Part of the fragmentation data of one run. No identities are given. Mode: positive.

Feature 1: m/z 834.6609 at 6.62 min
832.9199 (87) 823.8959 (87) 818.5675 (100) 741.9154 (100) 624.2780 (96) 622.2975 (87)
589.4104 (87) 555.4370 (91) 485.2951 (65) 397.2445 (87) 365.1537 (87) 247.1309 (91)
196.1296 (87) 183.2104 (91) 177.1103 (100) 158.9606 (83) 133.0896 (83)

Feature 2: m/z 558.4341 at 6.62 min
556.4382 (100) 555.6666 (15) 553.3818 (13) 552.8909 (15) 550.8989 (26) 550.3939 (18)
549.8915 (38) 539.4142 (15) 516.8203 (14) 464.2243 (13) 458.3232 (12) 399.2521 (12)
377.2272 (15) 321.2826 (12) 299.2584 (13) 225.1161 (13) 211.0544 (12) 199.1314 (12)
197.1305 (11) 186.0985 (12) 177.1100 (23) 175.1052 (13) 141.9527 (15) 134.0901 (14)
133.0856 (24) 131.0720 (13) 124.0776 (13) 102.0704 (15)

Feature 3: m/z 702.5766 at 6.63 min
686.5107 (38) 685.5128 (100) 681.9122 (23) 657.3673 (23) 615.3250 (24) 579.4573 (26)
549.1487 (23) 546.1525 (23) 503.3100 (32) 443.2546 (24) 419.7535 (24) 365.1332 (68)
363.2570 (26) 353.2185 (35) 312.1862 (22) 278.8724 (22) 277.2678 (26) 271.2673 (36)
227.2428 (24) 223.0183 (22) 221.1391 (47) 184.2293 (26) 178.1174 (29) 177.1097 (43)
141.1109 (28) 136.0858 (27) 133.0859 (46) 109.0993 (23)

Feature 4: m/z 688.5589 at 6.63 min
686.5169 (36) 680.8742 (36) 678.9302 (35) 672.5027 (54) 671.4963 (100) 627.4641 (25)
590.8649 (32) 565.0091 (29) 504.3234 (29) 503.3238 (48) 493.3291 (32) 473.2555 (29)
439.3412 (35) 374.2636 (32) 366.1350 (70) 353.2217 (33) 346.9533 (28) 309.1830 (28)
303.2859 (28) 265.1621 (23) 252.1699 (32) 249.1732 (29) 221.1242 (38) 177.1121 (42)
173.0960 (32) 133.0871 (33) 113.0509 (28) 91.0506 (35)

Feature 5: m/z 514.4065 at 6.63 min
512.4146 (77) 512.3336 (23) 512.2880 (27) 511.8747 (23) 508.6501 (18) 508.3322 (51)
506.8643 (27) 506.4509 (18) 506.3677 (70) 505.9410 (24) 505.8623 (100) 495.3898 (41)
425.1311 (22) 417.7315 (21) 414.7678 (30) 406.7600 (18) 406.2387 (18) 386.7862 (21)
367.2200 (22) 365.3061 (22) 364.7667 (22) 341.2654 (17) 325.0142 (18) 298.7397 (19)
289.1751 (18) 232.1235 (21) 205.1409 (23) 133.0858 (53)

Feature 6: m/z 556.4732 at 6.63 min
549.9003 (11) 541.4124 (17) 541.3510 (15) 540.4150 (52) 539.4156 (100) 537.3141 (12)
536.3191 (11) 465.2750 (12) 459.2792 (18) 458.7829 (20) 440.3211 (13) 371.2232 (14)
343.2673 (11) 309.1840 (13) 301.2721 (23) 298.7397 (12) 284.2065 (11) 283.2822 (12)
265.1652 (17) 257.2480 (22) 243.1562 (12) 241.1576 (14) 177.1140 (17) 166.0876 (11)
133.0863 (41) 127.1483 (18) 117.0901 (11) 111.1208 (11)

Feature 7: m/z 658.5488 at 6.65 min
656.4715 (16) 642.4856 (39) 641.4852 (100) 623.3101 (15) 598.8168 (15) 580.4432 (16)
562.4141 (19) 561.3925 (40) 544.9354 (16) 513.8509 (18) 503.3011 (16) 459.2762 (26)
456.0789 (15) 445.3077 (16) 283.1730 (25) 272.2617 (23) 272.1305 (19) 271.2611 (24)
265.1557 (18) 243.1529 (17) 199.1287 (19) 195.1148 (16) 181.0935 (15) 177.1147 (48)
133.0831 (43) 125.1341 (14) 113.1333 (21) 111.0495 (18)

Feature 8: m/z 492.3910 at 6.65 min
490.3063 (13) 489.3638 (20) 487.3284 (18) 486.8262 (20) 486.3302 (40) 486.0870 (11)
484.9612 (10) 484.8519 (18) 484.3539 (50) 483.8495 (100) 461.8289 (9) 441.3936 (10)
395.2308 (10) 393.2582 (19) 392.7725 (9) 392.7588 (13) 392.7440 (14) 385.2552 (9)
384.7299 (9) 343.2634 (10) 327.2041 (9) 320.7485 (11) 279.2109 (10) 252.1697 (11)
177.1133 (17) 133.0881 (25) 124.0799 (11) 123.1118 (11)

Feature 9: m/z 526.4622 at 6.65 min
524.2986 (7) 511.4171 (11) 510.4068 (34) 509.4029 (100) 489.2526 (8) 437.3055 (7)
428.2602 (7) 378.6919 (8) 328.2036 (14) 327.2022 (33) 315.2908 (11) 309.1995 (10)
283.1712 (11) 271.2555 (8) 265.1804 (7) 254.1500 (8) 243.1661 (8) 227.1223 (7)
221.1399 (19) 218.1050 (8) 199.1399 (8) 196.0963 (8) 188.1001 (8) 177.1116 (32)
166.0875 (8) 134.0892 (7) 133.0868 (13) 109.1054 (8)

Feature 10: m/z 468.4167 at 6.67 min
462.3427 (6) 461.8376 (8) 453.3687 (11) 452.3667 (26) 451.3618 (100) 371.2373 (6)
370.7383 (7) 363.2297 (6) 362.7245 (7) 362.2200 (8) 310.1938 (6) 284.1786 (10)
283.1761 (32) 265.1584 (7) 258.2468 (6) 257.2472 (14) 243.1522 (7) 227.2361 (6)
221.1377 (15) 213.2224 (6) 199.1244 (10) 195.1201 (5) 177.1123 (26) 169.1933 (6)
134.0880 (5) 133.0850 (42) 131.0691 (6) 111.1173 (6)

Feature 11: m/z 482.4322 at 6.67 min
474.9432 (5) 467.3838 (7) 466.3815 (30) 465.3775 (100) 457.1110 (5) 450.7868 (5)
392.7361 (6) 386.3206 (5) 384.2430 (6) 377.3213 (5) 315.2808 (6) 298.7462 (5)
284.1761 (11) 283.1744 (54) 279.2341 (5) 271.2629 (7) 265.1635 (7) 245.1161 (6)
230.1495 (6) 222.1401 (5) 221.1357 (6) 189.0474 (5) 183.1002 (5) 177.1129 (13)
160.9798 (5) 141.1137 (6) 135.0902 (5) 133.0850 (18)

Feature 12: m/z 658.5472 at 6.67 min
656.1642 (15) 655.4463 (13) 643.4913 (30) 643.4452 (18) 642.4852 (51) 641.5487 (15)
641.4808 (100) 637.4411 (14) 637.3006 (13) 459.2762 (30) 453.3358 (17) 433.7993 (13)
365.1323 (14) 321.2185 (13) 315.2847 (12) 315.2284 (13) 279.1776 (12) 259.1312 (12)
256.1601 (17) 227.0983 (15) 223.0033 (13) 218.1049 (15) 210.1427 (12) 197.0970 (15)
145.1015 (15) 133.0833 (31) 127.1490 (17) 127.0338 (13)

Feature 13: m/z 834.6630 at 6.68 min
832.6791 (40) 819.5948 (30) 818.5966 (79) 817.5891 (100) 781.2238 (45) 631.4179 (40)
608.1744 (57) 536.3508 (40) 511.3120 (40) 499.3416 (32) 459.2857 (47) 453.3400 (40)
436.2541 (40) 397.2446 (43) 390.9848 (51) 315.2992 (38) 314.1526 (47) 293.1984 (40)
271.2619 (77) 265.1615 (55) 177.1141 (62) 117.0900 (47)

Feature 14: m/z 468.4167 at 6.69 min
465.3091 (8) 462.3399 (8) 453.3718 (11) 452.3717 (31) 451.3633 (100) 421.3516 (16)
370.7360 (8) 362.7986 (8) 362.2208 (16) 284.1821 (16) 283.1736 (24) 271.2752 (8)
257.2463 (14) 243.1472 (8) 239.1487 (8) 221.1444 (9) 208.8910 (8) 188.1029 (8)
181.0341 (7) 178.1174 (8) 177.1141 (24) 173.1299 (7) 134.0925 (11) 133.0862 (40)
117.0915 (14) 113.1333 (7) 99.1155 (7) 89.0563 (9)

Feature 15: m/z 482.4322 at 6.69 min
480.7804 (8) 472.3070 (7) 466.3805 (44) 465.3779 (100) 450.2849 (7) 404.2296 (6)
384.2328 (7) 371.8788 (6) 354.1784 (7) 347.8611 (7) 315.2889 (8) 296.7943 (7)
291.2715 (7) 284.1786 (9) 283.1751 (59) 265.1685 (8) 227.2363 (10) 227.2033 (12)
221.1415 (21) 183.2092 (8) 178.1147 (6) 177.1126 (17) 160.1158 (6) 142.1116 (8)
141.1132 (6) 133.0882 (13) 127.1491 (8) 123.1207 (7)

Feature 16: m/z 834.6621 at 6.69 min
832.5847 (39) 831.4546 (25) 818.5912 (50) 817.5878 (100) 751.5143 (33) 737.5036 (24)
666.4000 (28) 529.3290 (25) 518.3768 (28) 514.8160 (25) 503.0382 (25) 500.3483 (25)
499.3368 (57) 322.2565 (28) 313.2198 (25) 267.1658 (37) 251.0755 (26) 227.2452 (26)
187.0464 (28) 183.2106 (28) 179.1217 (28) 177.1131 (45) 173.0959 (29) 171.0226 (26)
133.0849 (39) 125.1341 (25) 125.0585 (25) 107.0839 (29)

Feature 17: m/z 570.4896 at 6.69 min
554.4340 (34) 553.4321 (100) 527.9902 (7) 515.2581 (8) 464.0962 (7) 372.2282 (18)
371.2292 (35) 337.1031 (7) 327.2022 (7) 315.2902 (12) 309.2074 (7) 293.2020 (7)
276.0012 (7) 265.1674 (10) 221.1408 (16) 199.1203 (7) 195.1371 (7) 188.1084 (8)
183.2268 (8) 177.1096 (12) 175.0974 (7) 161.1175 (7) 146.0948 (7) 144.0760 (8)
139.0378 (7) 137.9125 (7) 133.0838 (27) 111.1157 (7)

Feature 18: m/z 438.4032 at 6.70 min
422.3554 (27) 421.3528 (100) 421.2863 (7) 417.2515 (4) 406.2489 (8) 377.3287 (6)
372.2700 (6) 355.2156 (6) 341.7255 (6) 313.2353 (6) 308.1978 (6) 296.6847 (7)
272.2730 (6) 271.2652 (12) 243.1499 (6) 240.1521 (6) 239.1479 (69) 221.1387 (6)
195.1262 (6) 178.9967 (6) 178.1067 (6) 177.1123 (13) 155.0100 (6) 151.0699 (7)
133.0870 (15) 127.1475 (9) 113.1312 (6) 89.0582 (6)

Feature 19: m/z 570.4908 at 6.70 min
556.4371 (6) 555.4362 (9) 554.4344 (41) 553.4293 (100) 517.4944 (5) 509.4090 (9)
481.3123 (5) 465.3758 (5) 373.2361 (9) 372.2335 (20) 371.2277 (42) 350.7259 (5)
327.1932 (6) 316.2992 (6) 284.1896 (6) 283.1761 (6) 271.2621 (7) 268.7075 (6)
265.1654 (9) 243.1468 (6) 221.1360 (13) 199.1372 (7) 192.9796 (5) 177.1131 (24)
166.0875 (6) 145.1016 (6) 133.0844 (14) 117.0901 (9)

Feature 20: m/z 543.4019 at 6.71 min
541.8338 (55) 541.3439 (100) 540.4319 (55) 536.2406 (48) 525.3028 (50) 510.0094 (48)
505.9497 (57) 501.3006 (50) 485.0576 (57) 355.2043 (48) 354.2015 (70) 342.1703 (48)
319.6706 (50) 311.1949 (92) 310.1693 (43) 268.9976 (48) 240.1146 (60) 230.8892 (60)
221.1362 (62) 182.1168 (45) 177.1131 (55) 175.0922 (48) 165.0821 (55) 155.0978 (57)
133.0898 (40) 124.0800 (55) 117.0858 (50) 105.0711 (70)

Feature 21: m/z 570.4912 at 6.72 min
555.4357 (9) 554.4356 (61) 553.4289 (100) 551.1672 (7) 465.3769 (8) 372.2337 (14)
371.2295 (66) 337.2013 (8) 337.0991 (13) 333.2881 (7) 315.2893 (16) 290.8608 (7)
286.1769 (8) 284.1927 (8) 283.1724 (12) 276.7280 (7) 267.1819 (8) 267.1549 (7)
265.1656 (12) 227.2001 (15) 223.1517 (12) 221.1354 (18) 217.2015 (8) 183.2116 (14)
177.1124 (36) 146.0947 (8) 133.0867 (27) 111.1164 (7)

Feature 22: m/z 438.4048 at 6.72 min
436.3454 (9) 423.3557 (11) 422.3535 (37) 421.3515 (87) 415.1708 (8) 340.7106 (8)
325.1428 (8) 318.6971 (10) 315.2965 (9) 312.3580 (8) 279.2274 (7) 271.2637 (11)
247.1716 (7) 240.1534 (10) 239.1884 (7) 239.1488 (100) 235.1225 (7) 221.9505 (9)
221.1337 (9) 195.1202 (9) 183.2111 (15) 178.1092 (9) 177.1093 (8) 173.1167 (11)
152.0954 (7) 134.0868 (9) 133.0863 (19) 109.8438 (8)

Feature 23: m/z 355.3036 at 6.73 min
331.3034 (91) 317.2187 (64) 315.8132 (48) 314.3041 (88) 313.2932 (100) 123.1148 (67)

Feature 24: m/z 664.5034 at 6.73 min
661.5292 (7) 661.4027 (5) 660.5233 (9) 660.4847 (5) 648.4762 (6) 644.4726 (5)
546.0449 (6) 470.3744 (6) 461.2733 (8) 376.1926 (9) 366.1465 (16) 365.1349 (100)
337.1137 (8) 327.1995 (5) 326.2030 (5) 325.1986 (33) 311.1329 (6) 221.1396 (6)
208.1300 (6) 160.9798 (6)

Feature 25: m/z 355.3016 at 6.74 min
353.2639 (30) 340.3189 (43) 331.3046 (76) 329.2930 (41) 317.2860 (43) 313.2845 (30)
306.1487 (46) 295.2137 (43) 294.1796 (43) 287.8813 (63) 279.0413 (43) 243.1682 (50)
210.9215 (43) 175.9032 (54) 173.1219 (54) 147.0840 (100) 117.0749 (43) 111.0661 (43)
102.0704 (52)

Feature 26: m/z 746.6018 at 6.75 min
743.3826 (23) 742.5057 (17) 741.9668 (17) 730.5266 (55) 729.5345 (100) 686.5188 (17)
647.2363 (16) 547.3273 (14) 509.7261 (16) 459.2216 (16) 441.2733 (16) 421.3490 (12)
417.1866 (16) 398.2336 (13) 387.7364 (16) 361.1867 (16) 353.2130 (23) 316.2928 (25)
309.2700 (17) 309.1951 (14) 291.2034 (18) 271.2702 (25) 265.1661 (15) 221.1426 (24)
215.0357 (17) 177.1141 (17) 133.0869 (36) 114.1378 (21)

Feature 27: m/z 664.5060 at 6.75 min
661.5193 (15) 625.6646 (13) 523.7678 (15) 508.2594 (13) 471.3321 (13) 465.2057 (14)
461.2818 (12) 459.0598 (16) 392.9764 (12) 369.3446 (13) 367.2042 (13) 366.1389 (28)
365.1350 (100) 349.2415 (13) 325.1998 (14) 320.7518 (13) 283.2692 (12) 255.2317 (13)
249.9015 (13) 244.1334 (13) 243.1248 (13) 233.1360 (13) 217.1019 (14) 200.0976 (12)
199.1286 (16) 189.0556 (12) 136.0949 (12) 133.0846 (13)

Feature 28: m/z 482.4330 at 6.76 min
467.3896 (12) 466.3857 (22) 465.3764 (99) 384.2408 (5) 318.1971 (4) 284.1755 (6)
283.1750 (100) 265.1682 (5) 240.1520 (4) 195.1237 (6) 183.2117 (9) 178.1181 (5)
177.1102 (23) 146.0900 (4) 141.1119 (6) 133.0861 (25)

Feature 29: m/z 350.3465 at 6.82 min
334.3040 (8) 333.2970 (28) 229.1585 (4) 183.2100 (8) 152.1005 (6) 151.0964 (100)
133.0862 (14)

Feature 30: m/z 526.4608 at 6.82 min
524.2559 (4) 523.2531 (8) 511.4107 (10) 510.5936 (4) 510.4108 (29) 509.4059 (100)
428.2692 (4) 360.3037 (4) 351.2885 (5) 328.2088 (14) 327.2019 (50) 315.2891 (6)
283.1740 (6) 265.1620 (7) 239.1501 (6) 221.1366 (12) 219.1253 (4) 188.1003 (4)
183.2115 (6) 177.1107 (21) 175.1012 (5) 135.1181 (5) 134.0892 (4) 133.0858 (27)
123.0810 (5) 113.1346 (7)

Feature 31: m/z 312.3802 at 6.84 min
298.2519 (38) 279.2377 (34) 277.2446 (38) 274.8893 (34) 258.2617 (46) 258.1786 (41)
199.0222 (34) 183.0062 (38) 149.0598 (100) 105.0324 (36)

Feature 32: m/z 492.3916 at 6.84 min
489.3625 (8) 487.9828 (8) 487.3330 (7) 486.8392 (19) 486.3265 (20) 485.8507 (12)
485.3633 (16) 484.8536 (25) 484.3507 (34) 483.8516 (100) 474.2681 (8) 459.0477 (8)
392.7521 (9) 377.2113 (8) 319.2159 (8) 315.2940 (7) 278.3083 (9) 271.2578 (8)
252.1667 (9) 243.1531 (8) 210.1124 (8) 199.8983 (8) 159.0761 (7) 147.0770 (9)
125.1298 (7) 125.0786 (8) 102.0666 (10) 97.1010 (9)

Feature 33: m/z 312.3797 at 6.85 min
310.1378 (22) 295.2584 (27) 272.0485 (34) 267.2592 (26) 260.1180 (31) 217.0757 (26)
208.0298 (31) 191.0758 (32) 155.0125 (34) 149.0609 (100) 147.1145 (30) 137.1268 (27)
123.0766 (26) 105.0371 (32)

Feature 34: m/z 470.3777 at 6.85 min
465.3116 (9) 464.8170 (29) 464.3185 (40) 464.2504 (7) 463.8392 (7) 463.3375 (7)
462.8412 (18) 462.3357 (31) 461.8371 (100) 450.8082 (7) 373.7098 (7) 373.2240 (9)
372.0053 (7) 370.7346 (18) 362.2283 (11) 333.1867 (8) 321.2615 (7) 298.1677 (7)
295.6876 (9) 268.2188 (8) 243.1415 (7) 221.1369 (7) 199.1259 (7) 185.0992 (7)
151.1139 (7) 133.0858 (7) 124.0800 (7) 111.0683 (7)

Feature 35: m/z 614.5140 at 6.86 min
612.4479 (8) 612.0051 (9) 600.4647 (10) 599.4567 (10) 598.4639 (35) 597.4558 (100)
589.6571 (7) 457.2771 (7) 453.2302 (8) 416.2701 (9) 415.2540 (52) 372.2258 (8)
365.1388 (13) 349.1712 (7) 315.2904 (10) 271.2566 (10) 265.1711 (10) 227.2409 (7)
221.1345 (6) 197.0134 (8) 183.2079 (6) 178.1173 (7) 177.1118 (10) 175.0962 (7)
169.1169 (7) 147.1106 (7) 133.0839 (12) 131.0698 (6)

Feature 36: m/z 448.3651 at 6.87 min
442.8565 (7) 442.8030 (29) 442.3008 (68) 440.8192 (18) 440.3243 (39) 439.8742 (7)
439.8223 (100) 431.3051 (7) 367.2091 (7) 351.7010 (11) 351.2034 (19) 348.7223 (11)
344.2252 (7) 341.7178 (7) 340.2069 (8) 333.1863 (9) 320.7411 (7) 298.7358 (7)
243.1651 (7) 210.1167 (7) 159.0959 (7) 153.0950 (6) 151.1016 (7) 149.0532 (7)
146.0923 (7) 141.0021 (6) 133.0844 (10) 128.1522 (6)

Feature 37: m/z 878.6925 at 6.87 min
876.2802 (44) 873.0580 (42) 863.6168 (29) 861.6184 (100) 509.7172 (48) 486.2928 (40)
473.0386 (40) 441.2931 (52) 403.3543 (42) 309.2840 (46) 283.2584 (67) 264.9368 (40)
219.1132 (40) 203.1210 (48) 133.1033 (50) 133.0854 (46) 130.0747 (48) 117.0921 (54)

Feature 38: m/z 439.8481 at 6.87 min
438.2537 (6) 431.8221 (8) 428.2846 (7) 423.3590 (5) 422.3600 (14) 421.3531 (100)
415.2528 (7) 387.2981 (6) 382.3294 (6) 377.2074 (7) 353.2171 (5) 351.1911 (7)
349.2118 (6) 348.7215 (5) 340.2110 (11) 337.8551 (5) 316.2881 (4) 296.1744 (7)
290.0578 (5) 275.1758 (7) 275.1164 (7) 274.1741 (7) 271.2733 (6) 243.1532 (4)
239.1499 (28) 183.2185 (5) 177.1123 (7) 133.0858 (6)

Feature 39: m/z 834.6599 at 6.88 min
832.6423 (16) 829.5151 (17) 818.5931 (53) 817.5845 (100) 795.2730 (17) 784.4611 (17)
732.9694 (18) 539.1214 (19) 441.2555 (19) 346.0054 (19) 337.1027 (17) 316.2917 (18)
315.2918 (40) 311.2881 (20) 309.2770 (24) 265.1617 (20) 155.1015 (27) 149.0605 (23)
134.0891 (39) 133.0844 (34) 121.1016 (20) 87.0415 (17)

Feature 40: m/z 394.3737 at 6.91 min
378.3229 (7) 377.3250 (38) 196.1252 (13) 195.1221 (100) 177.1129 (10) 151.0983 (7)
141.1651 (6) 134.0892 (5) 133.0857 (19)

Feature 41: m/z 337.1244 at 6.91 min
335.2547 (58) 335.2110 (58) 311.1891 (58) 293.8900 (67) 247.0873 (70) 172.9938 (61)
151.0943 (100) 141.1155 (58) 125.9806 (64)

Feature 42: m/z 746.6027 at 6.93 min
743.4722 (9) 730.5368 (32) 729.5341 (100) 689.7897 (8) 619.2617 (9) 547.3380 (16)
467.3657 (14) 450.2976 (8) 440.7090 (8) 392.0315 (12) 365.1349 (8) 337.1145 (9)
317.6973 (9) 315.2893 (19) 309.1899 (8) 271.2632 (14) 265.1630 (12) 228.2348 (9)
209.1152 (8) 205.1352 (10) 183.2133 (8) 181.2006 (9) 178.1174 (9) 178.0961 (10)
161.1142 (12) 133.0847 (13) 128.9571 (8) 117.0890 (8)

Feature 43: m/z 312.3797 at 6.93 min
310.1625 (33) 249.1512 (33) 248.9724 (30) 228.2324 (31) 149.0601 (100) 141.0849 (31)
139.1480 (33) 124.9674 (33) 111.1208 (36) 105.0305 (22)

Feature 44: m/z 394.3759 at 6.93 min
379.3309 (4) 378.3864 (4) 378.3281 (15) 377.3273 (100) 376.8295 (5) 303.1889 (4)
227.2378 (8) 204.0034 (5) 196.1272 (8) 195.1234 (75) 195.0760 (5) 193.9004 (4)
177.1096 (12) 151.0966 (13) 134.0870 (5) 133.0870 (16) 113.1312 (10) 107.0684 (5)

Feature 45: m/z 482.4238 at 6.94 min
466.3861 (34) 465.3774 (100) 445.2953 (10) 422.1559 (9) 400.3135 (9) 383.0882 (9)
345.0006 (10) 320.1471 (10) 291.0748 (9) 284.1786 (15) 283.1754 (80) 271.2589 (14)
239.1482 (10) 232.1264 (10) 231.1219 (9) 227.2393 (10) 221.1382 (14) 218.8957 (9)
213.8016 (10) 199.0867 (9) 198.1033 (9) 183.2138 (10) 180.1717 (9) 177.1095 (34)
133.0868 (27) 131.0744 (9) 117.0922 (9) 95.0838 (10)

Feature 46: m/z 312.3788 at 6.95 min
310.2291 (24) 279.1346 (25) 259.2434 (26) 239.1518 (24) 236.0962 (25) 213.0813 (27)
209.1238 (26) 149.0596 (100) 127.9881 (25) 106.0454 (28) 105.0334 (27)

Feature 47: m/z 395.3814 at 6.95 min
392.2520 (8) 378.3272 (20) 377.3253 (71) 355.1670 (8) 315.8997 (7) 315.2886 (7)
309.1725 (10) 303.1854 (7) 285.1658 (7) 246.8156 (7) 227.2393 (7) 197.1251 (8)
196.1280 (12) 195.1224 (100) 183.2124 (22) 178.1147 (7) 177.1151 (5) 161.1339 (8)
133.0837 (23) 131.0630 (8)

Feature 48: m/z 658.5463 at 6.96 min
642.4811 (41) 641.4788 (100) 597.4669 (12) 459.2824 (10) 421.3503 (7) 404.3696 (7)
397.2370 (8) 373.8829 (8) 316.2921 (8) 315.2865 (18) 282.1923 (7) 280.1986 (7)
277.2015 (9) 271.2636 (27) 267.1650 (7) 263.1216 (7) 243.1468 (8) 221.1415 (15)
205.1418 (9) 183.2080 (11) 181.0294 (7) 177.1125 (20) 175.0959 (10) 161.1162 (7)
133.0840 (20) 131.0699 (9) 117.0879 (8) 89.0620 (9)

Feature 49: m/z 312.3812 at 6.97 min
310.1654 (24) 266.2104 (24) 155.9869 (26) 149.0616 (100) 135.1227 (37) 121.0973 (27)

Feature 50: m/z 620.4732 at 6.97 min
618.4329 (37) 601.4299 (37) 600.4938 (57) 600.3262 (43) 598.3842 (41) 569.4031 (41)
567.3033 (48) 547.3704 (43) 544.3928 (41) 435.3083 (46) 426.1811 (50) 407.2533 (50)
345.2592 (46) 251.0409 (41) 239.0903 (43) 215.8969 (43) 210.1227 (46) 200.1401 (41)
163.0746 (100) 105.0336 (74)

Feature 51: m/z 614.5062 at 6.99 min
599.4637 (27) 598.4605 (50) 597.4581 (100) 580.3861 (17) 578.1706 (14) 571.3879 (13)
557.3932 (14) 447.3746 (21) 421.3599 (14) 416.2440 (10) 415.2586 (36) 391.7836 (14)
353.2288 (13) 315.2935 (11) 309.1856 (26) 302.1202 (14) 268.1669 (14) 267.1618 (15)
242.1280 (13) 235.1350 (14) 195.0510 (12) 189.1160 (14) 177.1133 (34) 161.1160 (14)
160.9926 (14) 135.0811 (13) 133.0875 (56) 113.1323 (14)

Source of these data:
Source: Homo sapiens
MS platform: maXis
Study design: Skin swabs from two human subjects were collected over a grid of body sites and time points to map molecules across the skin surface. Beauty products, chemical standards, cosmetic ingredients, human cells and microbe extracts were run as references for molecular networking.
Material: skin swab
Project: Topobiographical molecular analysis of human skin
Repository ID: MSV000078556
